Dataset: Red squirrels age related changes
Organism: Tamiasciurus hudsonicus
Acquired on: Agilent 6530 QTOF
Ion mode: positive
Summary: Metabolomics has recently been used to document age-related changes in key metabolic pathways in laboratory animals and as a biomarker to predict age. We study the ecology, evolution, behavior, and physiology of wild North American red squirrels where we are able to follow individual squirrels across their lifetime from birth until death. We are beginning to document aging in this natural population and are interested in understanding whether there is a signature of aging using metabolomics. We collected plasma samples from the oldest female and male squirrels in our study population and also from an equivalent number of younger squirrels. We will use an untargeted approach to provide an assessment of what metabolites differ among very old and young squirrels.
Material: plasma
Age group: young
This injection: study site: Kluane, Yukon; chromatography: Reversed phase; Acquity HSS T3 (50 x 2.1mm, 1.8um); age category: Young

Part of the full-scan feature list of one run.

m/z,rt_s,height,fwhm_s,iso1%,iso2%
804.468,1355,1.4e4,5,-,-
317.179,1355,1.3e4,3,21,-
732.443,1355,1.2e4,11,-,-
860.526,1355,1.2e4,9,54,-
704.427,1355,1.2e4,3,42,-
722.451,1355,1.1e4,8,38,-
772.463,1355,1.1e4,5,49,-
744.442,1355,1.0e4,9,45,-
882.518,1355,9.7e3,8,64,-
848.534,1355,9.6e3,3,-,-
760.463,1355,8.9e3,8,45,-
790.478,1355,8.6e3,8,-,-
782.464,1355,7.1e3,8,55,-
794.468,1355,6.9e3,3,-,-
880.544,1355,6.5e3,12,51,-
580.395,1355,6.2e3,3,-,-
756.444,1355,5.9e3,9,49,-
261.221,1355,5.8e3,2,-,-
337.148,1355,5.8e3,3,-,-
786.461,1355,5.8e3,6,59,-
634.403,1355,5.8e3,5,-,-
818.483,1355,5.7e3,4,48,93
710.425,1355,5.6e3,8,48,-
367.698,1355,5.4e3,3,-,-
812.475,1355,5.4e3,4,60,68
742.434,1355,4.7e3,12,-,-
906.530,1355,4.5e3,10,59,-
709.434,1355,4.5e3,4,-,-
792.463,1355,4.4e3,6,-,-
159.093,1355,4.3e3,3,-,-
822.520,1355,3.8e3,7,-,-
575.398,1355,3.0e3,3,-,-
913.545,1355,2.9e3,10,-,-
376.688,1355,2.9e3,3,-,-
940.527,1355,2.9e3,8,-,-
865.539,1355,2.8e3,9,-,-
458.749,1355,2.7e3,8,-,-
873.540,1355,2.7e3,9,-,-
174.957,1355,2.6e3,13,-,-
929.555,1355,2.6e3,12,-,-
754.446,1355,5.1e3,9,-,-
618.375,1355,4.0e3,3,-,-
838.527,1355,3.8e3,3,-,-
435.760,1355,3.3e3,6,57,-
948.545,1355,2.9e3,10,-,-
410.714,1355,2.7e3,3,-,-
420.773,1356,9.9e3,2,52,-
552.330,1356,1.1e4,3,63,-
632.389,1356,7.2e3,7,39,-
240.100,1356,5.3e3,3,-,-
464.312,1356,5.3e3,4,-,-
289.649,1356,5.1e3,3,-,-
551.330,1356,4.1e3,2,-,-
562.329,1356,3.8e3,3,-,-
536.370,1357,1.9e4,4,31,-
290.649,1357,1.3e4,3,-,-
805.019,1357,7.0e3,3,-,-
558.351,1357,6.4e3,6,42,-
429.336,1357,6.1e3,2,-,-
451.315,1357,4.3e3,3,-,-
184.073,1357,3.7e3,3,-,-
311.664,1357,3.7e3,2,-,-
399.309,1357,1.6e4,3,27,-
504.313,1357,6.5e3,3,-,-
614.354,1357,3.4e3,4,-,-
623.394,1357,2.8e3,5,-,-
706.434,1358,1.7e4,4,-,-
762.455,1358,6.7e3,8,51,-
494.356,1358,4.2e3,4,45,-
335.255,1358,3.8e3,4,-,-
816.510,1358,3.4e3,9,-,-
749.464,1358,3.4e3,4,-,-
946.564,1358,3.1e3,4,-,-
838.533,1358,3.1e3,4,-,-
692.436,1358,9.4e3,4,46,-
415.321,1358,9.2e3,3,-,-
702.428,1358,8.4e3,6,-,-
168.982,1358,8.0e3,12,-,-
751.506,1358,6.6e3,3,-,-
570.452,1358,6.1e3,3,-,-
614.479,1358,5.3e3,4,-,-
358.694,1358,4.9e3,3,-,-
437.302,1358,4.5e3,3,-,-
710.440,1358,4.0e3,3,-,-
352.183,1358,4.0e3,4,-,-
784.462,1358,3.8e3,6,53,-
478.326,1358,3.7e3,10,-,-
709.447,1358,3.6e3,4,-,-
962.567,1358,3.1e3,5,59,-
293.178,1358,3.1e3,3,-,-
878.539,1359,1.8e4,10,48,-
624.388,1359,1.6e4,3,41,-
717.424,1359,1.0e4,4,-,-
892.531,1359,9.1e3,12,54,90
273.667,1359,8.4e3,3,-,-
620.431,1359,7.6e3,3,-,-
610.574,1359,7.2e3,3,42,-
908.542,1359,5.8e3,4,65,-
366.691,1359,5.2e3,3,-,-
924.530,1359,5.1e3,10,-,-
658.503,1359,4.6e3,3,-,-
784.470,1359,4.4e3,4,-,-
636.409,1359,3.9e3,3,-,-
698.423,1359,3.9e3,4,-,-
835.560,1359,3.7e3,4,-,-
142.991,1359,3.7e3,14,-,-
800.472,1359,3.6e3,14,63,-
798.478,1359,3.5e3,3,-,-
775.459,1359,3.5e3,12,-,-
442.749,1359,2.8e3,3,-,-
950.553,1359,2.7e3,4,-,-
780.465,1359,2.7e3,3,-,-
743.437,1359,2.7e3,13,-,-
868.529,1359,1.7e4,10,51,-
870.543,1359,1.6e4,8,55,-
353.266,1359,1.5e4,2,-,-
884.527,1359,1.5e4,12,52,-
862.540,1359,1.5e4,11,49,58
900.522,1359,1.4e4,12,-,-
886.539,1359,1.3e4,12,55,58
707.480,1359,1.2e4,2,-,-
718.435,1359,1.2e4,3,44,-
145.954,1359,1.1e4,14,-,-
828.529,1359,1.1e4,9,48,-
850.522,1359,1.1e4,13,44,101
606.410,1359,1.1e4,3,-,-
338.678,1359,1.1e4,2,-,-
876.528,1359,1.0e4,9,51,-
902.534,1359,9.3e3,13,50,-
866.528,1359,8.4e3,4,-,-
904.547,1359,7.9e3,9,52,65
883.537,1359,7.0e3,4,-,-
926.536,1359,6.8e3,12,54,-
910.538,1359,6.7e3,13,63,81
804.487,1359,6.2e3,2,-,-
795.535,1359,6.0e3,3,-,-
776.469,1359,6.0e3,4,48,-
874.534,1359,6.0e3,8,51,-
714.428,1359,5.8e3,5,53,-
898.521,1359,5.7e3,10,58,-
721.442,1359,5.0e3,6,-,-
347.665,1359,4.6e3,2,-,-
738.459,1359,4.5e3,3,-,-
914.536,1359,4.5e3,9,63,-
930.555,1359,4.4e3,7,-,-
786.472,1359,4.4e3,3,-,-
839.561,1359,4.0e3,3,-,-
724.448,1359,3.9e3,3,-,-
932.535,1359,3.8e3,12,-,-
944.546,1359,3.7e3,12,60,-
836.536,1359,3.7e3,5,53,-
922.546,1359,3.3e3,5,59,-
771.454,1359,3.0e3,13,-,-
843.514,1359,3.0e3,4,-,-
794.481,1359,3.0e3,3,-,-
600.354,1359,2.8e3,3,-,-
952.546,1359,2.8e3,12,-,-
759.463,1359,2.7e3,4,-,-
968.551,1359,2.6e3,2,-,-
846.544,1360,1.9e4,9,50,-
664.430,1360,1.7e4,5,38,-
848.555,1360,1.3e4,5,-,-
636.591,1360,1.1e4,3,45,-
441.297,1360,9.0e3,2,-,-
730.456,1360,8.4e3,2,46,-
321.240,1360,8.1e3,3,-,-
684.416,1360,7.8e3,4,-,-
890.541,1360,6.1e3,11,43,-
733.443,1360,5.9e3,9,-,-
790.493,1360,5.5e3,4,53,71
736.457,1360,5.5e3,3,-,-
928.547,1360,5.0e3,12,-,-
648.393,1360,4.4e3,2,-,-
538.381,1360,4.1e3,3,-,-
574.385,1360,3.2e3,2,-,-
419.317,1360,3.0e3,2,-,-
936.551,1360,2.9e3,4,67,99
610.404,1360,9.6e3,2,-,-
662.602,1360,5.7e3,3,-,-
303.231,1360,3.3e3,3,-,-
614.344,1360,2.7e3,2,-,-
290.649,1361,1.6e4,6,34,-
311.162,1361,1.2e4,6,-,-
291.648,1361,7.9e3,7,-,-
808.030,1361,7.9e3,5,56,-
554.334,1361,5.3e3,4,49,-
312.161,1361,5.1e3,7,-,-
551.833,1361,3.4e3,4,-,-
550.828,1361,2.9e3,4,-,-
544.845,1361,2.7e3,5,-,-
814.010,1361,1.1e4,4,87,-
813.009,1361,3.8e3,4,99,-
553.829,1363,6.3e3,5,-,-
626.298,1363,3.9e3,4,-,-
548.828,1363,3.1e3,3,-,-
504.307,1364,9.8e3,4,30,-
592.362,1364,3.2e3,4,-,-
601.352,1364,2.7e3,3,-,-
824.561,1364,1.4e4,3,47,-
638.606,1364,7.6e3,4,52,-
619.296,1364,6.1e3,9,-,-
329.246,1364,5.4e3,2,-,-
421.782,1365,1.7e4,4,51,-
677.432,1365,1.5e4,3,-,-
496.361,1365,8.2e3,2,-,-
694.446,1365,8.2e3,5,65,-
644.393,1365,7.9e3,4,45,-
459.807,1365,7.4e3,2,60,-
790.497,1365,6.6e3,3,-,-
423.764,1365,4.5e3,3,40,-
361.168,1365,4.5e3,3,-,-
685.438,1365,4.2e3,3,65,-
198.126,1365,3.6e3,2,-,-
811.542,1365,2.9e3,5,-,-
690.438,1365,1.4e4,4,46,-
339.288,1365,1.2e4,3,25,-
712.437,1365,1.2e4,3,48,80
760.476,1365,1.0e4,11,48,83
664.619,1365,9.5e3,4,44,-
782.463,1365,8.9e3,3,55,-
634.416,1365,7.7e3,4,40,-
656.396,1365,7.6e3,4,41,-
374.325,1365,6.7e3,3,-,-
750.474,1365,6.0e3,5,-,-
385.271,1365,5.6e3,2,-,-
684.431,1365,4.1e3,5,-,-
764.477,1365,4.1e3,4,52,-
363.290,1365,3.3e3,3,-,-
679.449,1365,3.2e3,5,-,-
698.946,1365,2.6e3,3,-,-
726.438,1366,1.8e4,3,43,-
599.435,1366,1.8e4,3,46,-
698.438,1366,1.8e4,3,44,-
900.532,1366,1.7e4,3,54,-
281.247,1366,1.6e4,4,-,-
822.547,1366,1.4e4,3,49,-
772.472,1366,1.3e4,3,45,-
692.447,1366,1.1e4,5,-,-
866.532,1366,1.1e4,5,60,-
740.448,1366,1.0e4,4,48,-
658.413,1366,9.7e3,4,41,-
636.422,1366,8.8e3,3,44,-
744.464,1366,6.5e3,4,-,-
800.483,1366,6.3e3,6,46,-
774.482,1366,6.2e3,9,52,68
335.252,1366,5.4e3,5,-,-
263.236,1366,5.4e3,4,-,-
784.474,1366,5.3e3,4,49,-
766.472,1366,5.1e3,3,51,-
934.554,1366,4.7e3,17,-,-
796.487,1366,4.2e3,6,53,-
818.532,1366,4.0e3,9,-,-
778.483,1366,3.8e3,7,51,64
542.324,1366,3.8e3,6,-,-
739.445,1366,3.5e3,2,-,-
330.165,1366,3.3e3,3,-,-
633.429,1366,3.2e3,2,-,-
752.460,1366,3.1e3,4,-,-
497.353,1366,2.7e3,5,-,-
803.495,1366,2.6e3,6,-,-
722.445,1366,1.8e4,3,-,-
666.433,1366,1.6e4,3,39,-
842.524,1366,1.5e4,6,52,-
730.450,1366,1.3e4,4,46,-
660.420,1366,1.2e4,6,44,44
687.433,1366,1.1e4,4,-,-
902.551,1366,1.1e4,20,50,-
689.444,1366,1.0e4,3,-,-
724.452,1366,9.5e3,6,39,-
335.167,1366,8.4e3,4,-,-
770.465,1366,7.7e3,5,52,-
436.768,1366,7.3e3,5,27,-
774.487,1366,6.0e3,9,54,70
936.554,1366,5.7e3,16,62,-
654.394,1366,5.6e3,2,-,-
376.170,1366,5.3e3,3,-,-
325.211,1366,5.1e3,3,-,-
954.561,1366,4.6e3,11,-,-
341.162,1366,4.5e3,4,-,-
160.100,1366,4.5e3,4,-,-
794.476,1366,4.4e3,3,52,-
437.275,1366,3.9e3,3,-,-
303.226,1366,3.7e3,4,-,-
366.191,1366,3.7e3,5,-,-
683.424,1366,3.6e3,3,-,-
294.670,1366,3.2e3,3,-,-
365.198,1366,3.1e3,4,-,-
435.289,1366,2.9e3,2,-,-
702.440,1367,1.8e4,3,43,-
680.448,1367,1.6e4,5,41,-
820.532,1367,9.6e3,6,49,-
901.553,1367,8.5e3,16,-,-
883.535,1367,8.0e3,6,-,-
757.469,1367,5.3e3,4,-,-
791.534,1367,3.5e3,6,-,-
792.516,1367,3.4e3,6,78,-
180.614,1367,3.2e3,3,-,-
962.563,1367,3.1e3,9,61,-
789.498,1367,3.1e3,4,-,-
509.345,1367,2.9e3,2,-,-
943.548,1367,2.8e3,8,-,-
961.561,1367,2.8e3,7,-,-
933.560,1367,2.8e3,4,-,-
787.487,1367,2.7e3,4,-,-
758.463,1367,1.1e4,5,48,-
919.553,1367,4.1e3,19,-,-
444.757,1367,3.7e3,11,55,-
935.553,1367,3.1e3,17,-,-
592.390,1367,3.1e3,3,-,-
926.544,1368,1.3e4,16,55,-
924.558,1368,9.4e3,11,54,-
946.564,1368,6.9e3,9,55,44
932.569,1368,5.4e3,11,-,-
638.406,1368,4.7e3,4,-,-
737.472,1368,4.6e3,4,-,-
940.560,1368,4.4e3,19,-,-
445.755,1368,4.2e3,7,-,-
481.262,1368,3.0e3,3,87,-
955.559,1368,2.8e3,9,-,-
450.758,1368,2.8e3,8,-,-
790.546,1368,7.9e3,3,-,-
909.566,1368,7.2e3,14,-,-
952.556,1368,4.5e3,15,64,-
947.560,1368,3.7e3,8,82,48
939.560,1368,3.6e3,14,-,-
677.477,1369,1.7e4,2,-,-
413.325,1369,1.5e4,3,-,-
877.547,1369,9.8e3,8,-,-
765.530,1369,8.4e3,3,-,-
472.759,1369,6.2e3,8,55,-
496.413,1369,5.5e3,2,-,-
584.469,1369,5.5e3,3,-,-
666.635,1369,5.2e3,4,47,-
628.497,1369,5.1e3,2,-,-
473.758,1369,3.9e3,12,52,-
351.690,1369,3.5e3,4,-,-
446.757,1369,3.3e3,7,-,-
452.392,1369,3.2e3,2,-,-
452.751,1369,2.6e3,6,-,-
922.564,1369,1.0e4,15,57,-
944.554,1369,7.4e3,14,56,-
938.562,1369,6.6e3,14,59,-
683.458,1369,4.8e3,3,-,-
960.562,1369,4.3e3,11,-,-
273.257,1369,3.8e3,2,-,-
624.416,1369,3.5e3,2,-,-
908.568,1370,1.7e4,14,-,-
508.375,1370,1.7e4,3,30,-
652.420,1370,1.7e4,3,38,12
488.311,1370,5.9e3,3,-,-
464.763,1370,5.3e3,20,-,-
463.758,1370,4.2e3,13,67,-
530.358,1370,4.0e3,3,-,-
583.376,1370,3.8e3,3,-,-
367.714,1370,2.9e3,2,-,-
471.756,1370,2.7e3,14,-,-
716.450,1370,1.5e4,4,43,-
930.563,1370,1.3e4,16,48,-
750.486,1370,9.7e3,4,49,28
438.767,1370,3.4e3,5,-,-
451.751,1370,3.0e3,8,-,-
804.535,1371,1.7e4,6,44,-
826.519,1371,1.4e4,10,-,-
802.520,1371,1.3e4,3,54,-
99.969,1371,1.1e4,7,-,-
288.671,1371,9.5e3,3,40,-
496.340,1371,7.5e3,12,-,-
825.526,1371,5.6e3,5,-,-
720.468,1371,5.5e3,6,-,-
174.958,1371,2.9e3,17,-,-
443.260,1371,3.3e3,6,-,-
430.768,1372,7.1e3,7,57,-
442.752,1372,6.5e3,15,-,-
646.409,1372,4.7e3,12,-,-
443.753,1372,4.6e3,7,-,-
817.557,1372,3.8e3,6,-,-
776.516,1372,9.7e3,4,-,-
920.558,1372,9.5e3,17,51,-
439.758,1372,3.8e3,7,58,-
465.269,1372,3.3e3,9,-,-
933.570,1372,2.7e3,7,-,-
566.378,1372,2.6e3,2,-,-
904.556,1373,1.8e4,18,55,-
913.558,1373,1.6e4,17,-,-
834.552,1373,1.3e4,3,-,-
469.342,1373,1.2e4,3,-,-
676.446,1373,1.1e4,6,43,-
608.426,1373,8.2e3,3,39,-
490.327,1373,8.2e3,3,-,-
662.435,1373,7.9e3,4,35,-
918.554,1373,7.0e3,19,-,-
724.459,1373,6.9e3,4,44,-
786.493,1373,5.8e3,9,-,-
758.492,1373,4.9e3,5,-,-
754.460,1373,4.6e3,11,-,-
341.201,1373,3.6e3,3,-,-
435.259,1373,3.4e3,4,-,-
519.358,1373,2.9e3,3,-,-
735.487,1373,2.7e3,3,-,-
375.226,1373,2.6e3,2,-,-
